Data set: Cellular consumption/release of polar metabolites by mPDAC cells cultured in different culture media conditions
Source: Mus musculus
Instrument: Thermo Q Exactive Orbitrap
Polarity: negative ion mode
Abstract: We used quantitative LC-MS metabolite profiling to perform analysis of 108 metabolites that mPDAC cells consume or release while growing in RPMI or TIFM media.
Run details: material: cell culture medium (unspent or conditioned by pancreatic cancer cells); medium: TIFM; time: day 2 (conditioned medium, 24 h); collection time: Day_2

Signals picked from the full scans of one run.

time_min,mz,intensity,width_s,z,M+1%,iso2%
9.41,214.076,4.9e4,18,-,-,-
9.41,199.002,4.1e4,50,-,-,-
9.41,119.049,3.9e4,11,-,-,-
9.41,116.073,3.7e4,12,-,-,-
9.41,315.154,3.3e4,7,-,-,-
9.41,201.040,2.6e4,7,-,-,-
9.41,91.041,2.4e4,11,-,-,-
9.43,304.137,2.6e5,13,-,-,-
9.43,292.075,1.6e5,14,-,-,-
9.43,309.134,7.0e4,11,-,-,-
9.43,155.061,5.5e4,17,-,-,-
9.43,302.130,4.9e4,9,-,-,-
9.43,190.020,4.1e4,9,-,-,-
9.45,74.025,1.8e5,5,-,-,-
9.45,118.042,1.5e5,8,-,-,-
9.45,159.080,6.6e4,15,-,-,-
9.45,306.103,4.9e4,12,-,-,-
9.45,169.100,4.8e4,22,-,-,-
9.45,307.116,3.5e4,7,-,-,-
9.45,197.097,3.0e4,15,-,-,-
9.45,112.986,2.1e4,7,-,-,-
9.47,188.022,1.1e5,21,-,-,-
9.47,168.037,7.9e4,14,-,-,-
9.47,125.002,5.0e4,5,-,-,-
9.49,226.051,7.0e4,12,-,-,-
9.49,326.125,6.4e4,15,-,-,-
9.49,346.169,6.3e4,13,-,-,-
9.49,230.022,5.4e4,11,-,-,-
9.49,174.018,4.3e4,11,-,-,-
9.49,506.350,2.6e4,15,-,-,-
9.51,197.024,1.6e5,13,-,-,-
9.51,256.098,1.3e5,13,-,-,-
9.51,134.037,9.5e4,12,-,-,-
9.51,297.111,8.6e4,17,-,-,-
9.51,242.082,5.8e4,14,-,-,-
9.51,282.094,4.7e4,11,-,-,-
9.51,553.753,4.2e4,8,-,-,-
9.51,334.986,3.6e4,8,-,-,-
9.51,649.309,3.5e4,13,-,-,-
9.53,387.168,2.3e5,12,1,13,-
9.53,136.053,1.0e5,21,-,-,-
9.53,214.046,7.6e4,15,-,-,-
9.53,137.037,4.8e4,15,-,-,-
9.53,299.108,3.6e4,8,-,-,-
9.53,224.246,2.5e4,8,-,-,-
9.53,411.494,2.4e4,15,-,-,-
9.53,121.031,2.1e4,9,-,-,-
9.55,166.040,2.1e5,14,1,11,-
9.55,131.060,2.1e5,12,-,-,-
9.55,372.133,2.1e5,15,-,-,-
9.55,88.038,1.3e5,5,-,-,-
9.55,89.038,7.7e4,8,-,-,-
9.55,423.959,6.3e4,8,-,-,-
9.55,690.324,4.6e4,9,-,-,-
9.55,125.901,3.7e4,32,-,-,-
9.55,115.958,2.8e4,11,-,-,-
9.55,88.769,2.7e4,8,-,-,-
9.55,260.814,2.4e4,14,-,-,-
9.55,375.133,2.3e4,7,-,-,-
9.55,138.047,2.2e4,14,-,-,-
9.55,395.751,2.1e4,8,-,-,-
9.57,152.045,2.2e5,17,-,-,-
9.57,392.204,1.6e5,12,-,-,-
9.57,268.098,1.5e5,11,-,-,-
9.57,654.347,7.9e4,11,1,34,-
9.57,195.081,6.0e4,11,-,-,-
9.57,785.419,5.6e4,6,-,-,-
9.57,94.972,4.7e4,24,-,-,-
9.57,113.000,4.2e4,22,-,-,-
9.57,195.052,4.2e4,17,-,-,-
9.57,559.252,3.0e4,11,-,-,-
9.57,378.152,2.8e4,8,-,-,-
9.57,518.238,2.6e4,9,-,-,-
9.57,166.984,2.4e4,8,-,-,-
9.57,227.529,2.2e4,11,-,-,-
9.57,215.010,2.2e4,11,-,-,-
9.57,206.246,2.0e4,8,-,-,-
9.59,130.059,1.4e5,11,-,-,-
9.59,523.274,5.1e4,11,-,-,-
9.59,130.052,4.4e4,9,-,-,-
9.59,344.130,2.7e4,13,-,-,-
9.59,340.993,2.6e4,8,-,-,-
9.59,911.450,2.5e4,6,-,-,-
9.59,581.234,2.1e4,9,-,-,-
9.61,139.986,1.5e5,17,-,-,-
9.61,162.050,6.5e4,17,-,-,-
9.61,105.003,4.2e4,39,-,-,-
9.61,676.330,3.4e4,11,-,-,-
9.61,572.269,2.8e4,8,-,-,-
9.61,256.746,2.2e4,13,-,-,-
9.61,411.396,2.0e4,9,-,-,-
9.63,276.104,8.9e4,13,-,-,-
9.63,379.149,8.8e4,18,-,-,-
9.63,284.065,6.1e4,34,-,-,-
9.63,88.034,5.6e4,14,-,-,-
9.63,275.120,5.1e4,15,-,-,-
9.63,90.028,4.8e4,34,-,-,-
9.63,215.019,4.6e4,7,-,-,-
9.63,256.238,3.8e4,44,-,-,-
9.63,807.399,3.6e4,6,-,-,-
